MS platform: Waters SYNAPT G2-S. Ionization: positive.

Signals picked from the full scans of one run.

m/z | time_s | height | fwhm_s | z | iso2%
180.102 | 697 | 3.2e2 | 68 | - | -
127.086 | 697 | 3.1e2 | 84 | - | -
327.249 | 697 | 3.0e2 | 76 | - | -
612.180 | 697 | 2.9e2 | 28 | - | -
178.159 | 697 | 2.9e2 | 69 | - | -
335.220 | 697 | 2.6e2 | 56 | - | -
179.064 | 702 | 1.4e3 | 245 | - | -
245.099 | 702 | 1.3e3 | 213 | - | -
360.243 | 702 | 1.1e3 | 147 | - | -
530.847 | 702 | 6.5e2 | 68 | - | -
598.832 | 702 | 6.3e2 | 172 | - | -
150.977 | 702 | 6.0e2 | 140 | - | -
638.464 | 702 | 5.8e2 | 16 | - | -
305.155 | 702 | 4.1e2 | 28 | - | -
333.334 | 702 | 3.8e2 | 249 | - | -
329.206 | 702 | 2.6e2 | 33 | - | -
425.133 | 705 | 8.6e2 | 28 | - | -
640.436 | 705 | 8.1e2 | 20 | 2 | -
118.065 | 705 | 4.0e2 | 121 | - | -
153.113 | 705 | 3.7e2 | 157 | - | -
350.265 | 705 | 3.7e2 | 36 | - | -
588.805 | 705 | 3.6e2 | 76 | - | -
333.152 | 705 | 3.5e2 | 68 | - | -
122.071 | 705 | 2.6e2 | 20 | - | -
373.119 | 710 | 1.6e3 | 40 | - | -
640.819 | 710 | 5.8e2 | 160 | - | -
150.128 | 710 | 5.3e2 | 124 | - | -
389.094 | 710 | 4.9e2 | 36 | - | -
838.834 | 710 | 4.5e2 | 36 | - | -
441.108 | 710 | 4.1e2 | 28 | - | -
493.119 | 710 | 3.3e2 | 33 | - | -
204.124 | 710 | 3.0e2 | 104 | - | -
257.099 | 710 | 2.9e2 | 56 | - | -
141.102 | 710 | 2.7e2 | 56 | - | -
299.110 | 710 | 2.7e2 | 40 | - | -
327.381 | 710 | 2.3e2 | 40 | - | -
404.824 | 710 | 2.3e2 | 32 | - | -
229.104 | 713 | 4.9e2 | 144 | - | -
318.123 | 713 | 4.3e2 | 108 | - | -
438.856 | 713 | 4.1e2 | 120 | - | -
425.129 | 713 | 3.6e2 | 44 | - | -
329.193 | 713 | 3.5e2 | 104 | - | -
154.098 | 713 | 3.4e2 | 104 | - | -
352.098 | 713 | 2.9e2 | 44 | - | -
192.174 | 713 | 2.8e2 | 68 | - | -
271.151 | 717 | 1.3e3 | 208 | 1 | -
139.098 | 717 | 5.9e2 | 193 | - | -
195.122 | 717 | 4.2e2 | 149 | - | -
371.125 | 717 | 4.0e2 | 20 | - | -
193.133 | 717 | 3.7e2 | 40 | - | -
274.097 | 717 | 3.5e2 | 43 | - | -
300.884 | 717 | 2.9e2 | 56 | - | -
150.090 | 717 | 2.6e2 | 31 | - | -
124.075 | 717 | 2.6e2 | 41 | - | -
621.271 | 717 | 2.2e2 | 25 | - | -
257.136 | 722 | 1.5e3 | 237 | - | -
469.328 | 722 | 1.0e3 | 20 | - | -
485.301 | 722 | 8.5e2 | 40 | - | -
355.151 | 722 | 7.2e2 | 28 | - | -
656.788 | 722 | 4.0e2 | 89 | - | -
168.113 | 722 | 3.6e2 | 152 | - | -
818.764 | 722 | 3.5e2 | 72 | - | -
191.117 | 722 | 3.0e2 | 31 | - | -
494.811 | 722 | 2.9e2 | 59 | - | -
179.128 | 722 | 2.6e2 | 51 | - | -
464.859 | 722 | 2.6e2 | 53 | - | -
630.787 | 722 | 2.6e2 | 25 | - | -
240.002 | 722 | 2.3e2 | 41 | - | -
269.208 | 722 | 2.3e2 | 36 | - | -
204.112 | 722 | 1.9e2 | 31 | - | -
669.462 | 725 | 8.2e2 | 16 | - | -
381.109 | 725 | 8.2e2 | 59 | - | -
666.984 | 725 | 7.9e2 | 12 | - | -
377.119 | 725 | 5.9e2 | 225 | - | -
274.873 | 725 | 5.1e2 | 160 | - | -
167.118 | 725 | 4.1e2 | 137 | - | -
369.295 | 725 | 3.4e2 | 44 | - | -
520.817 | 725 | 3.2e2 | 44 | - | -
593.216 | 725 | 3.2e2 | 28 | - | -
719.523 | 725 | 3.0e2 | 72 | - | -
650.844 | 730 | 5.4e2 | 20 | - | -
504.842 | 730 | 4.6e2 | 84 | - | -
139.087 | 730 | 4.6e2 | 200 | - | -
269.136 | 730 | 3.4e2 | 31 | - | -
139.123 | 733 | 4.8e2 | 152 | - | -
149.107 | 733 | 4.4e2 | 225 | - | -
789.635 | 733 | 3.1e2 | 44 | - | -
413.321 | 733 | 2.6e2 | 48 | - | -
557.092 | 733 | 2.5e2 | 48 | - | -
638.212 | 738 | 1.4e3 | 16 | - | -
174.127 | 738 | 1.2e3 | 257 | - | -
355.071 | 738 | 8.6e2 | 12 | - | -
270.977 | 738 | 5.2e2 | 33 | - | -
216.836 | 738 | 4.6e2 | 53 | - | -
195.124 | 738 | 4.5e2 | 51 | - | -
642.818 | 738 | 3.8e2 | 61 | - | -
232.169 | 738 | 2.5e2 | 36 | - | -
260.897 | 741 | 5.1e2 | 72 | - | -
227.126 | 741 | 4.9e2 | 68 | - | -
449.198 | 741 | 4.3e2 | 81 | - | -
705.503 | 741 | 4.1e2 | 79 | - | -
719.538 | 741 | 4.0e2 | 23 | - | -
302.079 | 741 | 3.7e2 | 72 | - | -
190.108 | 741 | 3.3e2 | 44 | - | -
454.828 | 741 | 3.2e2 | 101 | - | -
177.139 | 741 | 3.1e2 | 41 | - | -
282.279 | 741 | 2.6e2 | 36 | - | -
259.092 | 741 | 2.5e2 | 28 | - | -
121.077 | 741 | 2.5e2 | 28 | - | -
261.130 | 745 | 1.2e3 | 262 | - | -
135.004 | 745 | 5.7e2 | 41 | - | -
167.080 | 745 | 4.2e2 | 36 | - | -
410.845 | 745 | 3.3e2 | 40 | - | -
231.250 | 745 | 3.0e2 | 31 | - | -
181.109 | 745 | 2.8e2 | 48 | - | -
141.984 | 745 | 2.6e2 | 36 | - | -
327.228 | 745 | 1.8e2 | 23 | - | -
125.107 | 750 | 1.4e3 | 225 | - | -
164.118 | 750 | 5.5e2 | 120 | - | -
373.219 | 750 | 5.2e2 | 44 | - | -
733.535 | 750 | 5.0e2 | 28 | - | -
352.103 | 750 | 3.8e2 | 180 | - | -
368.425 | 750 | 3.5e2 | 35 | - | -
219.110 | 750 | 3.2e2 | 53 | - | -
698.986 | 750 | 3.1e2 | 16 | - | -
216.128 | 753 | 7.1e2 | 201 | - | -
333.093 | 753 | 6.2e2 | 188 | - | -
761.564 | 753 | 6.1e2 | 44 | 1 | -
718.828 | 753 | 3.7e2 | 48 | - | -
180.101 | 753 | 3.6e2 | 36 | - | -
829.720 | 753 | 3.1e2 | 59 | - | -
165.139 | 753 | 2.6e2 | 53 | - | -
231.098 | 753 | 2.4e2 | 40 | - | -
388.390 | 753 | 2.4e2 | 84 | - | -
787.583 | 758 | 7.9e2 | 20 | - | -
258.279 | 758 | 7.0e2 | 238 | - | -
289.067 | 758 | 3.6e2 | 112 | - | -
256.264 | 758 | 3.3e2 | 28 | - | -
361.242 | 758 | 3.2e2 | 48 | - | -
207.123 | 758 | 3.1e2 | 64 | - | -
342.863 | 758 | 2.9e2 | 35 | - | -
273.094 | 761 | 1.7e3 | 245 | 1 | -
224.029 | 761 | 8.1e2 | 81 | - | -
290.074 | 761 | 5.5e2 | 125 | - | -
421.231 | 761 | 4.2e2 | 41 | - | -
153.102 | 761 | 3.8e2 | 152 | - | -
359.203 | 761 | 3.6e2 | 56 | - | -
846.704 | 761 | 3.1e2 | 44 | - | -
138.054 | 761 | 3.0e2 | 28 | - | -
160.086 | 761 | 2.7e2 | 31 | - | -
298.243 | 761 | 2.5e2 | 53 | - | -
123.092 | 766 | 1.6e3 | 237 | - | -
110.071 | 766 | 9.3e2 | 132 | - | -
354.284 | 766 | 8.6e2 | 204 | - | -
343.172 | 766 | 5.6e2 | 68 | - | -
289.123 | 766 | 5.1e2 | 31 | - | -
262.180 | 766 | 4.3e2 | 100 | - | -
291.155 | 766 | 3.9e2 | 33 | - | -
194.129 | 766 | 3.3e2 | 61 | - | -
181.095 | 766 | 2.9e2 | 48 | - | -
166.133 | 766 | 2.7e2 | 36 | - | -
124.075 | 766 | 2.7e2 | 36 | - | -
621.268 | 766 | 2.4e2 | 28 | - | -
279.093 | 769 | 2.3e3 | 242 | - | -
122.096 | 769 | 1.9e3 | 229 | - | -
686.435 | 769 | 1.7e3 | 12 | - | -
271.187 | 769 | 1.1e3 | 249 | - | -
299.110 | 769 | 3.6e2 | 48 | - | -
489.193 | 769 | 3.3e2 | 76 | - | -
383.319 | 769 | 2.5e2 | 31 | - | -
329.156 | 769 | 2.4e2 | 45 | - | -
453.845 | 769 | 2.3e2 | 40 | - | -
663.451 | 773 | 1.7e3 | 15 | - | -
165.102 | 773 | 5.9e2 | 32 | - | -
277.104 | 773 | 4.3e2 | 69 | - | -
114.893 | 773 | 3.8e2 | 147 | - | -
175.098 | 773 | 3.2e2 | 72 | - | -
161.107 | 773 | 2.8e2 | 20 | - | -
705.510 | 773 | 2.8e2 | 48 | - | -
204.123 | 773 | 2.6e2 | 25 | - | -
155.154 | 773 | 2.6e2 | 23 | - | -
104.070 | 773 | 2.5e2 | 48 | - | -
152.118 | 778 | 6.8e2 | 200 | - | -
114.091 | 778 | 3.7e2 | 92 | - | -
304.301 | 778 | 3.6e2 | 41 | - | -
251.125 | 778 | 3.3e2 | 51 | - | -
398.237 | 778 | 2.0e2 | 16 | - | -
213.146 | 781 | 1.0e3 | 240 | - | -
467.203 | 781 | 9.1e2 | 23 | - | -
483.176 | 781 | 6.5e2 | 28 | - | -
289.154 | 781 | 6.2e2 | 36 | - | -
285.205 | 781 | 4.6e2 | 35 | - | -
103.076 | 781 | 4.5e2 | 213 | - | -
399.178 | 786 | 5.8e2 | 25 | - | -
817.660 | 786 | 3.8e2 | 20 | - | -
216.923 | 789 | 1.6e3 | 48 | - | -
107.967 | 789 | 1.1e3 | 28 | - | -
341.267 | 789 | 5.5e2 | 17 | - | -
354.896 | 789 | 4.9e2 | 40 | - | -
264.844 | 789 | 4.4e2 | 52 | - | -
